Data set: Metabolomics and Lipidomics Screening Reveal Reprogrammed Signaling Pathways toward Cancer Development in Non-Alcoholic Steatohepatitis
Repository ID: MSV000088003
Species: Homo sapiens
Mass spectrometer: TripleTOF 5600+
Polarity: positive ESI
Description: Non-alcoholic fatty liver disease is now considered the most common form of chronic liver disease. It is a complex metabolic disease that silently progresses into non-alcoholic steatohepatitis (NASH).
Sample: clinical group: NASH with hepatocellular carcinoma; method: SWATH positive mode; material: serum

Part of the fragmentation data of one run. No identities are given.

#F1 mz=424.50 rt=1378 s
5-25%: 165.092; 171.139; 373.317; 383.288; 385.298; 387.323; 390.345; 391.362; 393.282; 395.337; 397.327; 410.338; 411.299; 411.344; 420.321
25-100%: 283.263; 389.337; 401.341; 403.358; 404.361; 405.366; 406.381; 407.345; 409.329; 413.339; 415.358; 419.330; 421.337

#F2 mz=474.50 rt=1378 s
5-25%: 283.261; 317.247; 319.262; 335.260; 393.370; 413.358; 416.364; 417.370; 423.359; 432.378; 434.368; 439.360; 449.363; 450.363; 451.378; 457.368; 461.391; 465.370; 470.394
25-100%: 415.353; 431.374; 433.366; 441.373; 442.373; 459.383; 460.386; 467.382; 469.391

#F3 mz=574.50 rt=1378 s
5-25%: 279.231; 281.247; 317.270; 403.357; 521.425; 539.437; 541.457; 550.461; 550.635; 551.370; 551.465; 555.446; 558.363; 560.372; 560.469; 562.393; 562.478; 564.425; 565.438; 567.449
25-100%: 557.355; 557.454; 558.461; 559.378; 559.467; 561.397; 561.482; 563.430

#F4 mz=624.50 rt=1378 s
5-25%: 309.275; 356.064; 573.452; 593.481; 603.384; 606.427; 608.391; 608.471; 609.386; 609.440; 613.193; 614.428; 616.449; 618.356; 618.440; 619.470; 620.471
25-100%: 355.067; 557.445; 605.422; 607.424; 610.183; 611.180; 612.186; 615.451; 617.324; 617.455; 621.427

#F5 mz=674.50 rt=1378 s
0-5%: 310.282; 311.295; 439.203; 440.211; 497.290; 553.332; 609.399; 635.492; 636.470; 651.368; 651.447; 659.394; 662.396; 667.461; 668.330
5-25%: 309.282; 496.271; 552.339; 608.400; 652.505; 653.496; 665.467; 666.470
25-100%: 495.265; 551.329; 607.393; 663.457; 664.461

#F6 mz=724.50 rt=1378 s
0-5%: 665.496; 703.272; 722.487
5-25%: 89.058; 133.087; 177.116; 308.288; 310.275; 311.302; 312.300; 323.276; 453.351; 495.258; 607.394; 663.492; 706.486; 708.529; 708.980; 709.447; 717.983
25-100%: 309.278; 551.336; 663.449; 664.448; 701.401; 702.417; 717.457; 719.472

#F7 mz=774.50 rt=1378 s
5-25%: 89.058; 133.088; 287.157; 310.284; 371.108; 441.358; 752.503; 753.526; 753.611; 760.234; 761.475; 768.544; 770.519
25-100%: 309.279; 311.299; 758.212; 761.510; 762.492; 767.546; 774.495

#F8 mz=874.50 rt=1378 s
0-5%: 864.912
5-25%: 133.079; 157.124; 853.541
25-100%: 309.282; 869.612; 872.632

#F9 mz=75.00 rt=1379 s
0-5%: 53.001; 54.001; 54.037; 63.998; 66.043; 68.047
5-25%: 51.022; 52.018; 53.038; 55.053; 56.048; 58.028; 58.066; 61.035; 65.038; 67.051; 69.043; 70.066; 72.042; 72.080; 73.063
25-100%: 59.051; 60.044

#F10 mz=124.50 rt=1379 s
5-25%: 51.023; 58.064; 79.054; 80.049; 100.073; 103.054; 110.059; 114.090; 117.070; 121.091
25-100%: 59.049; 60.043; 65.040; 67.049; 72.080; 73.064; 77.039; 91.054; 92.051; 93.056; 106.064; 107.071; 108.079; 109.011; 109.074; 120.080; 122.059; 122.095

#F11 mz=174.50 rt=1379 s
5-25%: 55.055; 57.071; 67.055; 69.070; 73.065; 79.054; 81.071; 93.066; 95.086; 102.093; 107.082; 117.063; 121.099; 130.068; 131.082; 135.111; 149.028; 152.146; 153.129; 156.080; 158.101; 159.159; 163.041; 163.126; 165.137; 170.098; 172.101
25-100%: 158.155

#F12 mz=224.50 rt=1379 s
5-25%: 55.054; 69.070; 147.118; 177.127; 197.191; 204.146; 206.164
25-100%: 67.055; 79.054; 81.071; 91.053; 93.071; 95.085; 109.100; 119.085; 121.102; 131.087; 133.102; 135.117; 149.024; 149.096; 161.134; 163.149; 189.164; 205.160; 207.175; 215.177; 220.187

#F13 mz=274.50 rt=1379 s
0-5%: 55.053; 83.085; 93.068; 119.084; 147.117; 201.047; 252.202
5-25%: 57.069; 67.053; 69.069; 81.068; 95.085; 109.100; 121.100; 123.115; 133.099; 135.114; 137.131; 149.133; 150.025; 205.087; 245.223; 251.199; 263.236; 265.248; 270.278; 271.282
25-100%: 149.022

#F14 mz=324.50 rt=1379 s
5-25%: 81.068; 163.141
25-100%: 57.069; 95.084; 97.099; 98.982; 119.086; 123.115; 133.097; 147.081; 185.120; 189.163; 263.229; 279.225; 281.246; 282.253; 283.255; 285.258; 293.213; 299.256; 301.252; 305.247; 306.241; 309.283; 312.369; 313.277; 317.256; 319.258

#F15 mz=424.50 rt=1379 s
5-25%: 165.092; 275.205; 283.264; 335.280; 371.335; 383.296; 385.318; 397.342; 404.367; 406.324; 414.359; 417.301; 419.317
25-100%: 389.338; 391.350; 401.344; 403.355; 405.372; 406.374; 407.335; 409.331; 410.338; 411.332; 413.346; 415.356; 417.355; 419.359; 421.345

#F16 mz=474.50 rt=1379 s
5-25%: 251.200; 319.262; 341.016; 361.306; 391.353; 393.375; 405.371; 416.362; 417.372; 423.360; 434.372; 437.336; 439.353; 443.381; 449.370; 450.369; 461.395; 465.371
25-100%: 415.360; 431.366; 433.368; 441.370; 442.379; 457.362; 459.380; 460.382; 467.381; 469.394

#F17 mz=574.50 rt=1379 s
5-25%: 279.232; 281.244; 403.355; 404.356; 521.426; 539.447; 541.446; 543.468; 550.457; 551.289; 553.422; 555.444; 558.376; 560.379; 560.480; 562.424; 562.501; 564.438; 567.452; 571.433
25-100%: 557.360; 557.452; 558.461; 559.390; 559.470; 561.404; 561.481; 563.426

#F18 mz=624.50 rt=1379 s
5-25%: 281.058; 309.279; 356.076; 357.078; 495.286; 573.449; 589.451; 606.400; 609.456; 611.433; 613.181; 613.422; 613.499; 616.434; 616.492; 617.356; 619.432
25-100%: 355.073; 575.472; 593.478; 605.423; 607.431; 608.487; 610.188; 611.183; 612.184; 615.453; 617.462

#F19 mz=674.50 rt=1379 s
0-5%: 310.284; 383.149; 429.101; 440.205; 497.281; 537.431; 609.291; 609.413; 635.492; 652.442; 654.507; 658.451; 666.550; 672.475
5-25%: 309.282; 439.204; 496.271; 551.332; 552.339; 608.407; 651.461; 652.507; 653.492; 665.462
25-100%: 495.264; 607.396; 663.458; 664.452

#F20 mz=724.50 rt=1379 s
0-5%: 312.305; 702.396; 721.500; 722.555
5-25%: 133.083; 177.110; 283.263; 287.155; 310.285; 311.286; 335.287; 425.299; 495.265; 551.482; 607.386; 664.457; 685.444; 701.506; 705.956; 709.462; 716.541
25-100%: 309.278; 551.326; 663.436; 701.420; 717.453; 717.996; 718.477

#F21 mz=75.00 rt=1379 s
0-5%: 52.025; 54.004; 54.035; 54.041; 56.048; 57.052; 60.080; 63.996; 67.052; 67.983; 68.047; 70.035
5-25%: 50.014; 51.021; 53.002; 53.037; 55.053; 58.027; 58.064; 61.038; 65.037; 69.043; 70.063; 72.042; 72.078; 73.062
25-100%: 59.049; 60.043

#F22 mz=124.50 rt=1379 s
5-25%: 80.053; 108.054; 118.068; 122.059
25-100%: 59.050; 60.045; 65.039; 66.045; 67.050; 72.083; 73.066; 77.039; 78.035; 79.055; 91.056; 92.050; 93.057; 103.055; 106.066; 107.073; 108.081; 109.012; 109.078; 110.060; 114.094; 120.082; 121.086; 122.096

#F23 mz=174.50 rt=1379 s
0-5%: 148.124
5-25%: 55.054; 57.069; 67.052; 69.069; 73.065; 79.053; 81.069; 91.052; 93.067; 102.089; 107.079; 130.063; 133.100; 135.112; 149.023; 151.128; 152.144; 153.127; 156.082; 157.090; 158.097; 159.154; 163.037; 163.125; 170.097; 172.101
25-100%: 158.153

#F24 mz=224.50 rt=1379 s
5-25%: 55.055; 69.069; 91.055; 135.082; 145.100; 159.063; 163.148; 219.175
25-100%: 67.055; 81.070; 93.069; 95.086; 107.087; 109.103; 119.085; 121.100; 131.083; 133.099; 135.116; 149.024; 161.130; 189.163; 197.189; 205.158; 206.164; 207.174; 220.181; 221.156

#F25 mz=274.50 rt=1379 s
0-5%: 69.069; 71.085; 83.084; 93.068; 107.085; 109.100; 121.101; 123.115; 137.131; 147.116; 151.108; 161.133; 256.303; 265.251; 271.284
5-25%: 57.069; 67.053; 81.069; 95.084; 133.100; 135.117; 150.027; 205.086; 245.227; 251.200; 263.236; 270.280
25-100%: 149.023

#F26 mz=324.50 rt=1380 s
5-25%: 168.176; 201.163; 307.241; 311.307
25-100%: 57.070; 81.070; 121.103; 133.102; 151.106; 156.143; 161.134; 185.119; 198.151; 199.159; 251.179; 263.241; 279.231; 281.248; 282.253; 283.263; 295.233; 299.258; 309.281; 312.364; 313.282; 315.257; 317.253; 321.295

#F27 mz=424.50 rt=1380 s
5-25%: 171.137; 177.090; 283.262; 291.233; 373.325; 383.291; 384.295; 385.322; 387.322; 401.345; 402.348; 404.366; 406.309; 406.366; 410.329; 411.317; 414.339; 416.362; 420.325
25-100%: 389.341; 391.351; 403.353; 405.368; 407.333; 409.329; 413.337; 415.355; 419.322

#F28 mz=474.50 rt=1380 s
5-25%: 279.229; 309.272; 317.247; 319.266; 393.376; 417.371; 432.357; 434.368; 435.373; 439.356; 445.121; 449.359; 450.360; 451.376; 461.398; 463.366; 465.367; 468.395; 469.393
25-100%: 415.355; 431.373; 433.366; 441.371; 442.374; 457.372; 459.380; 460.383; 467.372

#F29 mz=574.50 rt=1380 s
5-25%: 279.234; 281.248; 391.355; 404.367; 463.366; 521.431; 539.445; 541.453; 543.391; 551.380; 551.633; 554.460; 555.443; 558.372; 560.377; 560.476; 562.487; 564.442; 571.449
25-100%: 403.354; 557.367; 557.459; 558.467; 559.378; 559.469; 561.399; 561.482; 563.431

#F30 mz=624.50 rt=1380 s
5-25%: 573.461; 600.430; 604.432; 610.479
25-100%: 309.279; 355.075; 356.070; 575.464; 576.466; 593.481; 601.414; 601.481; 603.432; 605.426; 607.425; 608.489; 610.184; 611.188; 612.179; 612.422; 613.212; 613.428; 614.437; 615.449; 617.338; 617.466; 618.494; 620.493
